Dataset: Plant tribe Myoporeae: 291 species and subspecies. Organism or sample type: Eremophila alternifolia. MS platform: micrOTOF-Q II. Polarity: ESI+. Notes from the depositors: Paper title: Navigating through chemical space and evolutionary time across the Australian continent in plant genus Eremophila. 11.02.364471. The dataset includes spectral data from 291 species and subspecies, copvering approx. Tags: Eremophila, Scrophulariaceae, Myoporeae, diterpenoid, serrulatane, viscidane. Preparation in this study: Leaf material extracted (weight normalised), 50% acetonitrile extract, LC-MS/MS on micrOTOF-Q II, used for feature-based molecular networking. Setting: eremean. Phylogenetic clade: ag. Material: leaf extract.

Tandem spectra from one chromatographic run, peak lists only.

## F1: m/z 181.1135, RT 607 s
68.999 <593>
77.049 <593>
79.053 <1058>
81.069 <1499>
91.057 <1211>
93.072 <660>
94.074 <466>
95.085 <1143>
105.067 <635>
107.053 <449>
107.088 <830>
117.097 <559>
119.082 <813>
125.060 <10000>
126.066 <643>
135.120 <508>

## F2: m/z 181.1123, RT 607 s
68.994 <809>
77.037 <676>
79.053 <1154>
81.071 <928>
91.054 <1349>
93.069 <1013>
95.087 <323>
105.070 <858>
107.088 <2295>
119.083 <698>
121.095 <469>
125.060 <10000>
126.066 <623>
135.116 <1043>
163.115 <371>

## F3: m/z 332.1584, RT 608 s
85.064 <625>
151.036 <610>
163.107 <344>
179.036 <469>
195.067 <322>
233.115 <340>
273.036 <344>
288.067 <325>
301.032 <2573>
302.035 <333>
316.058 <10000>
317.060 <1760>
318.064 <362>

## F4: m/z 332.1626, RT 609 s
85.065 <1534>
121.070 <308>
127.103 <314>
137.143 <382>
151.040 <724>
153.020 <468>
163.118 <331>
179.035 <434>
191.056 <308>
203.900 <325>
204.149 <371>
215.106 <547>
233.119 <439>
243.098 <491>
261.117 <331>
272.052 <308>
301.034 <2042>
302.025 <417>
316.060 <10000>
317.063 <1740>
317.118 <405>
318.058 <616>

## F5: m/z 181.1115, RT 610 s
67.053 <304>
68.996 <517>
69.069 <599>
77.039 <958>
79.054 <1976>
81.070 <1505>
91.053 <1616>
93.070 <3235>
94.073 <360>
95.085 <1217>
105.071 <1112>
107.085 <3606>
111.080 <320>
119.084 <952>
121.062 <367>
121.101 <2166>
125.060 <10000>
126.063 <710>
130.076 <327>
135.116 <2218>
145.102 <984>
163.108 <618>

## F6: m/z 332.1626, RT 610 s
85.064 <1508>
95.094 <620>
105.068 <610>
107.084 <1158>
113.057 <637>
125.019 <529>
151.042 <898>
163.078 <557>
167.073 <637>
179.029 <889>
195.067 <664>
202.189 <512>
205.112 <539>
215.106 <512>
233.119 <539>
273.041 <565>
301.033 <2020>
302.038 <1086>
315.058 <565>
316.059 <10000>
317.062 <1687>
318.070 <952>

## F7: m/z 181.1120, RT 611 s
67.054 <816>
68.996 <863>
69.069 <1255>
77.038 <1083>
79.054 <2605>
81.069 <1479>
83.049 <565>
91.054 <3037>
93.070 <5718>
95.085 <1781>
105.069 <1295>
107.085 <6733>
119.086 <1138>
121.065 <592>
121.101 <3459>
125.058 <10000>
126.060 <682>
135.117 <2722>
136.119 <875>
139.077 <632>
145.101 <973>
163.114 <1357>

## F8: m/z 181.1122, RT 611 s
69.032 <867>
69.070 <812>
77.037 <2622>
79.054 <3584>
81.068 <2488>
83.053 <728>
91.055 <3894>
93.070 <9360>
95.086 <3135>
105.069 <2961>
107.086 <10000>
108.089 <763>
109.104 <952>
119.086 <1804>
121.067 <1536>
121.100 <4229>
125.060 <8379>
126.068 <757>
135.080 <728>
135.117 <5029>
145.099 <2483>
163.112 <2568>

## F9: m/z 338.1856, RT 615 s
81.070 <1433>
85.064 <729>
95.084 <461>
123.085 <435>
136.043 <557>
136.905 <403>
137.132 <1599>
147.120 <365>
162.120 <333>
189.146 <384>
190.122 <10000>
191.129 <1017>
208.124 <397>
236.128 <5688>
237.133 <781>
256.172 <525>
274.189 <735>
320.184 <390>

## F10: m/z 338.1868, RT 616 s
81.071 <1925>
85.063 <1206>
137.133 <1931>
147.114 <420>
177.055 <306>
190.124 <10000>
191.126 <1451>
205.154 <360>
208.150 <636>
218.119 <624>
233.145 <378>
236.130 <6553>
237.130 <894>
246.182 <336>
247.148 <330>
248.162 <360>
256.178 <540>
274.178 <1566>
302.172 <600>
320.186 <672>
321.169 <324>

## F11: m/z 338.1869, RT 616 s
81.068 <845>
85.064 <1312>
95.085 <334>
137.134 <1211>
147.116 <384>
165.127 <443>
182.044 <489>
190.123 <10000>
191.129 <1439>
192.127 <320>
208.131 <343>
236.129 <5107>
237.131 <704>
246.185 <302>
247.156 <306>
256.169 <388>
274.176 <1138>
320.196 <320>

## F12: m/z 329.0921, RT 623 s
91.054 <8545>
92.057 <362>
167.035 <4902>
167.115 <336>
213.093 <8145>
214.094 <1364>
215.112 <320>
226.063 <1161>
227.059 <368>
241.088 <10000>
242.094 <1689>
243.100 <314>
253.052 <304>
254.052 <538>
269.078 <4673>
270.084 <485>
287.095 <1731>
288.086 <437>

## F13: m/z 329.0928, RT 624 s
91.055 <6143>
92.057 <529>
167.034 <4746>
213.090 <6592>
214.092 <1064>
226.061 <1207>
241.086 <10000>
242.090 <1459>
269.079 <3494>
270.088 <717>
287.094 <1131>

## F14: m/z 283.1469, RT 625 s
85.063 <521>
242.056 <1208>
269.045 <3035>
270.052 <10000>

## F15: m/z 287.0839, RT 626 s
91.056 <1521>
105.035 <381>
213.089 <693>
242.059 <798>
269.043 <2678>
270.049 <7778>
271.055 <3008>
272.053 <486>
285.076 <10000>
287.084 <446>

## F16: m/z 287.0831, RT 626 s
91.055 <828>
213.090 <517>
217.000 <365>
241.079 <438>
242.061 <755>
243.056 <609>
269.044 <2136>
270.053 <7080>
271.055 <1936>
285.076 <10000>

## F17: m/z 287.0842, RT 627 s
91.054 <2388>
93.066 <537>
214.068 <537>
242.064 <723>
269.046 <1829>
270.051 <7471>
271.056 <2815>
271.117 <822>
272.061 <537>
285.078 <10000>
287.087 <745>

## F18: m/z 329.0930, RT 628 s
91.054 <5986>
92.059 <390>
167.034 <4058>
168.037 <634>
213.092 <5132>
214.096 <883>
226.065 <1035>
241.086 <10000>
242.090 <1449>
269.082 <3093>
270.085 <519>
287.095 <1089>

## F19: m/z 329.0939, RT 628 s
91.054 <6094>
92.060 <374>
103.056 <362>
167.034 <4028>
168.040 <302>
213.091 <6250>
214.097 <1043>
226.063 <743>
241.087 <10000>
242.091 <1531>
269.082 <3279>
270.082 <630>
287.092 <1053>

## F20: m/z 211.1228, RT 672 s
67.063 <643>
77.036 <529>
79.055 <529>
81.072 <996>
91.053 <550>
93.067 <519>
95.085 <2407>
105.067 <602>
123.080 <2822>
123.132 <508>
133.064 <1743>
137.058 <519>
151.076 <10000>
152.076 <726>

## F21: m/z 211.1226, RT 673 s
67.056 <485>
69.035 <509>
81.070 <1655>
91.057 <612>
93.071 <1552>
95.051 <907>
95.089 <994>
105.069 <700>
123.080 <2490>
133.064 <1321>
137.062 <461>
151.076 <10000>
152.081 <939>

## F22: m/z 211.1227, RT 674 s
81.071 <1488>
93.068 <1669>
95.087 <1757>
105.069 <1140>
123.080 <3606>
133.064 <892>
133.089 <559>
137.057 <544>
151.076 <10000>
152.077 <1930>
193.115 <356>

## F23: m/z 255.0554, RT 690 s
67.020 <495>
68.999 <605>
103.056 <1884>
105.033 <915>
129.035 <482>
147.044 <1548>
153.019 <10000>
154.016 <578>
187.072 <1115>
209.057 <695>
213.053 <757>

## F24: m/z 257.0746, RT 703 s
103.055 <919>
107.045 <370>
131.049 <2603>
132.051 <316>
153.018 <7617>
154.020 <624>
255.065 <10000>
257.076 <1124>

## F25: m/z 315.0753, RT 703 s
95.082 <605>
103.054 <761>
107.085 <532>
149.021 <865>
153.018 <10000>
154.024 <584>
160.046 <646>
199.075 <1949>
214.121 <511>
227.072 <4182>
228.076 <865>
255.067 <1970>
256.068 <1011>
273.073 <1116>
315.078 <594>

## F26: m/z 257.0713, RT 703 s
103.054 <1964>
123.046 <317>
131.049 <4448>
132.054 <368>
153.018 <10000>
154.021 <877>
255.066 <4204>

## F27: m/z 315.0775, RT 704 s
83.088 <384>
95.087 <421>
149.029 <1759>
153.017 <10000>
154.022 <1383>
155.019 <376>
199.076 <3918>
200.081 <933>
209.054 <384>
227.070 <5728>
228.074 <917>
255.065 <3564>
256.066 <616>
273.075 <789>

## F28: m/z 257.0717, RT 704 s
103.055 <1495>
107.049 <352>
131.049 <4661>
132.053 <376>
153.018 <10000>
154.022 <578>
255.066 <2076>

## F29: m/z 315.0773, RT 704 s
60.045 <344>
91.053 <604>
103.055 <635>
149.025 <1216>
153.018 <10000>
154.021 <921>
199.077 <3418>
200.077 <523>
227.072 <4109>
228.077 <492>
255.066 <2854>
256.114 <322>
273.079 <344>

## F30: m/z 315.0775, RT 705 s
60.047 <494>
67.054 <320>
81.069 <459>
91.053 <409>
93.069 <430>
95.088 <327>
103.053 <718>
149.023 <1394>
153.018 <10000>
154.024 <580>
199.075 <3955>
200.078 <544>
227.070 <5542>
228.073 <818>
255.066 <3289>
256.067 <498>
273.078 <647>
280.258 <679>

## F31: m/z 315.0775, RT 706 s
60.046 <725>
69.069 <301>
91.056 <523>
95.086 <646>
103.055 <845>
149.025 <1782>
153.019 <10000>
154.021 <1016>
155.038 <322>
199.076 <4346>
200.079 <609>
227.072 <5518>
228.075 <831>
255.066 <3770>
256.069 <1053>
273.079 <776>
280.265 <616>

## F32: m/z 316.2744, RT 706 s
60.044 <1437>
67.054 <520>
69.066 <355>
91.056 <611>
93.071 <332>
95.085 <527>
103.054 <856>
109.103 <478>
121.102 <329>
149.025 <1498>
153.018 <10000>
154.020 <1295>
199.075 <3909>
200.077 <928>
227.071 <4998>
228.080 <634>
255.067 <3110>
256.070 <455>
262.256 <409>
273.078 <508>
280.263 <1001>
298.274 <405>

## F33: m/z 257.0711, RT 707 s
103.054 <1464>
107.048 <367>
131.050 <4409>
132.052 <486>
153.018 <10000>
154.022 <685>
173.060 <310>
255.065 <755>

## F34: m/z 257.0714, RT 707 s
103.054 <1361>
107.050 <341>
131.050 <4570>
132.053 <355>
153.018 <10000>
154.022 <746>
173.060 <366>
255.066 <737>

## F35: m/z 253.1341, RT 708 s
67.015 <1417>
77.039 <1643>
79.052 <1334>
81.069 <10000>
82.072 <1006>
83.049 <6797>
93.071 <1560>
95.084 <1541>
99.009 <7783>
103.053 <4641>
107.047 <1541>
107.086 <1890>
109.067 <1437>
119.080 <1027>
125.057 <1930>
129.032 <2012>
131.049 <1232>
131.083 <1006>
137.062 <1560>
151.075 <2896>
153.019 <5054>
179.072 <3818>

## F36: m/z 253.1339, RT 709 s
71.012 <1438>
79.053 <2520>
81.070 <10000>
83.049 <4692>
91.057 <1222>
93.072 <1329>
95.087 <789>
97.063 <1384>
99.008 <5752>
100.016 <854>
103.056 <1038>
105.069 <2260>
107.048 <1287>
107.087 <1189>
109.067 <1881>
123.080 <886>
125.058 <1536>
137.062 <865>
147.081 <897>
151.075 <2725>
153.019 <3384>
179.073 <1384>

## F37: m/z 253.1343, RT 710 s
79.055 <1744>
81.070 <10000>
82.072 <1285>
83.050 <5869>
91.053 <881>
93.070 <2075>
95.085 <1754>
97.067 <1074>
99.008 <8135>
103.056 <1010>
107.048 <1588>
107.086 <1781>
109.065 <1726>
119.079 <1120>
121.099 <1185>
125.060 <1561>
137.059 <1185>
147.080 <1093>
149.097 <1056>
151.075 <3848>
153.021 <2369>
179.072 <2939>

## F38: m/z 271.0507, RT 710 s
105.035 <5256>
153.016 <10000>
165.020 <3194>
197.059 <2032>
215.078 <1710>

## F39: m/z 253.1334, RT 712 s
71.015 <768>
79.054 <1536>
81.069 <10000>
82.074 <883>
83.049 <5547>
93.070 <1252>
95.086 <1766>
97.065 <1669>
99.009 <7383>
105.069 <1743>
107.050 <1045>
109.066 <1247>
121.102 <1565>
123.078 <646>
125.059 <1466>
135.117 <941>
137.055 <646>
147.083 <1328>
151.075 <2344>
153.019 <1293>
155.078 <883>
179.071 <3413>

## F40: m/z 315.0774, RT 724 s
91.053 <814>
103.055 <380>
149.023 <3362>
150.027 <510>
153.019 <7480>
154.022 <560>
199.077 <7573>
200.079 <1117>
227.070 <10000>
228.073 <1159>
229.075 <345>
255.065 <5454>
256.072 <725>
271.054 <319>
273.077 <1355>

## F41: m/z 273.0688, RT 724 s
91.068 <828>
106.030 <588>
149.024 <1156>
149.073 <540>
153.020 <1282>
165.119 <530>
199.078 <1542>
200.084 <511>
227.069 <588>
271.060 <10000>
273.070 <886>

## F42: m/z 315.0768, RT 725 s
91.056 <438>
149.023 <3560>
150.026 <353>
153.019 <6587>
154.022 <526>
199.076 <8032>
200.080 <989>
227.071 <10000>
228.076 <1381>
255.065 <3743>
256.070 <776>
273.076 <1057>

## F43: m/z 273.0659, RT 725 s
68.996 <411>
91.055 <500>
105.034 <411>
115.054 <560>
129.069 <374>
137.021 <366>
149.023 <2434>
149.103 <463>
153.020 <3040>
154.023 <635>
181.076 <381>
199.077 <5415>
200.082 <717>
209.067 <403>
211.074 <381>
215.072 <433>
227.068 <1016>
271.061 <10000>
273.062 <612>

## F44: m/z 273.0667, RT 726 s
77.043 <347>
91.056 <961>
103.058 <701>
105.034 <671>
137.055 <370>
149.022 <4475>
150.024 <307>
153.020 <5098>
181.064 <550>
186.066 <359>
187.033 <313>
197.064 <376>
199.075 <10000>
200.077 <950>
201.071 <307>
215.072 <504>
226.057 <382>
227.068 <1818>
228.075 <330>
255.060 <492>
271.058 <8711>
271.153 <689>

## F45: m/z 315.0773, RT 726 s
91.056 <315>
149.023 <3372>
153.018 <6885>
154.022 <494>
199.076 <8384>
200.079 <1016>
227.071 <10000>
228.074 <1415>
255.066 <3445>
256.068 <671>
273.076 <1245>

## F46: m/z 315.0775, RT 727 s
91.054 <461>
149.024 <3354>
153.018 <6973>
154.021 <507>
199.076 <7988>
200.079 <1035>
227.071 <10000>
228.075 <1302>
255.065 <3696>
256.069 <584>
273.077 <1144>

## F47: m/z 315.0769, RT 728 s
91.054 <380>
149.024 <3535>
153.018 <6636>
154.021 <471>
199.076 <8154>
200.079 <992>
227.071 <10000>
228.074 <1440>
255.066 <3689>
256.069 <619>
273.077 <1099>

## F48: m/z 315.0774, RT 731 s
91.055 <378>
149.023 <3352>
150.026 <311>
153.019 <6514>
154.021 <508>
199.076 <8140>
200.080 <1032>
227.071 <10000>
228.074 <1428>
255.066 <3518>
256.071 <508>
273.075 <1060>

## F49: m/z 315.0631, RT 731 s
91.056 <461>
149.024 <3149>
153.018 <6567>
154.022 <478>
199.076 <7827>
200.080 <1104>
227.071 <10000>
228.073 <1158>
255.066 <3584>
256.068 <670>
273.077 <1047>

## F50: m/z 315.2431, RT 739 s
67.053 <504>
69.070 <475>
81.071 <1058>
95.086 <1541>
103.053 <730>
119.086 <584>
149.022 <5757>
149.133 <635>
150.028 <613>
151.106 <657>
153.019 <6738>
154.017 <569>
199.077 <10000>
200.075 <1438>
227.070 <9199>
228.077 <1234>
229.068 <555>
243.206 <671>
255.064 <3752>
256.068 <912>
273.080 <1949>
274.102 <526>

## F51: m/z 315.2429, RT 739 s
67.053 <724>
69.067 <717>
79.055 <523>
81.069 <1677>
91.057 <674>
93.072 <459>
95.086 <2502>
107.092 <538>
109.100 <1219>
121.098 <645>
135.118 <480>
149.025 <3765>
153.019 <6279>
154.021 <997>
199.074 <9155>
200.080 <1190>
209.070 <444>
227.071 <10000>
228.071 <2316>
255.065 <3318>
256.072 <810>
273.078 <1268>

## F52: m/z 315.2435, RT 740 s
67.055 <3101>
69.071 <2277>
79.055 <1195>
81.070 <2649>
91.056 <1091>
93.072 <1004>
95.087 <2744>
97.100 <1368>
109.099 <2285>
121.106 <1316>
131.083 <1039>
135.118 <1654>
149.025 <2874>
153.016 <8267>
154.018 <1160>
199.075 <9028>
200.080 <1350>
227.069 <10000>
228.071 <1619>
255.066 <2771>
256.066 <866>
273.078 <1758>

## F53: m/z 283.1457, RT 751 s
85.066 <384>
101.024 <789>
185.082 <762>
242.058 <510>
269.047 <2133>
270.052 <10000>
271.058 <515>

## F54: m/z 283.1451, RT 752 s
85.066 <505>
101.023 <1606>
185.083 <1919>
186.085 <333>
242.057 <727>
269.046 <2649>
270.053 <10000>
271.056 <740>

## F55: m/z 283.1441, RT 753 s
85.065 <696>
101.024 <2749>
185.081 <3606>
186.085 <415>
242.056 <994>
269.047 <3213>
270.054 <10000>
271.060 <818>

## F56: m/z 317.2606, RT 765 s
67.054 <4038>
69.069 <9351>
81.070 <7427>
83.086 <10000>
93.073 <2703>
95.085 <9546>
97.062 <3462>
97.100 <8574>
107.085 <3311>
109.102 <7207>
111.082 <3066>
111.116 <2551>
121.102 <7407>
123.115 <3958>
133.099 <2632>
135.117 <5688>
147.117 <2207>
149.131 <4028>
161.134 <2267>
163.148 <2825>
175.150 <2227>
263.236 <3845>

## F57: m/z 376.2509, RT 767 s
57.071 <2241>
84.104 <2543>
105.036 <2285>
208.142 <3146>
275.176 <2241>
292.200 <4483>
293.185 <9697>
302.186 <10000>
358.241 <3966>

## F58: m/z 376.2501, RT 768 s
125.082 <1498>
208.190 <906>
209.129 <1775>
265.223 <1035>
275.169 <1202>
292.206 <7137>
293.188 <10000>
294.193 <1738>
302.188 <9483>
303.194 <1276>
358.240 <962>
359.252 <1054>

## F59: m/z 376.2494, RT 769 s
192.117 <578>
208.139 <683>
209.133 <2782>
210.134 <1222>
218.130 <1010>
219.112 <741>
275.176 <2107>
276.191 <635>
292.203 <6937>
293.188 <6477>
294.185 <1107>
302.186 <10000>
303.188 <2955>
337.042 <472>
358.249 <1588>
359.251 <751>

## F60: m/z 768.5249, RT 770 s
376.261 <10000>
377.266 <2551>
377.344 <617>
378.251 <427>
393.288 <6924>
394.295 <2435>
395.300 <358>

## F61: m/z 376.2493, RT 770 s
126.053 <533>
191.133 <384>
209.129 <4096>
210.128 <445>
218.128 <620>
219.113 <659>
275.175 <1137>
292.204 <5833>
293.189 <5833>
293.290 <379>
294.192 <1460>
302.188 <10000>
303.189 <2686>
344.221 <406>
358.252 <1060>
359.279 <571>

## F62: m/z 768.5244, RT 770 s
376.260 <10000>
377.268 <1467>
393.286 <6138>
394.287 <1655>

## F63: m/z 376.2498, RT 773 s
126.052 <499>
192.139 <431>
208.149 <758>
209.131 <2945>
210.124 <524>
218.128 <900>
219.122 <770>
275.175 <1442>
292.202 <6481>
293.188 <7021>
294.206 <1189>
302.187 <10000>
303.186 <1947>
348.279 <369>
358.244 <1614>
359.260 <591>
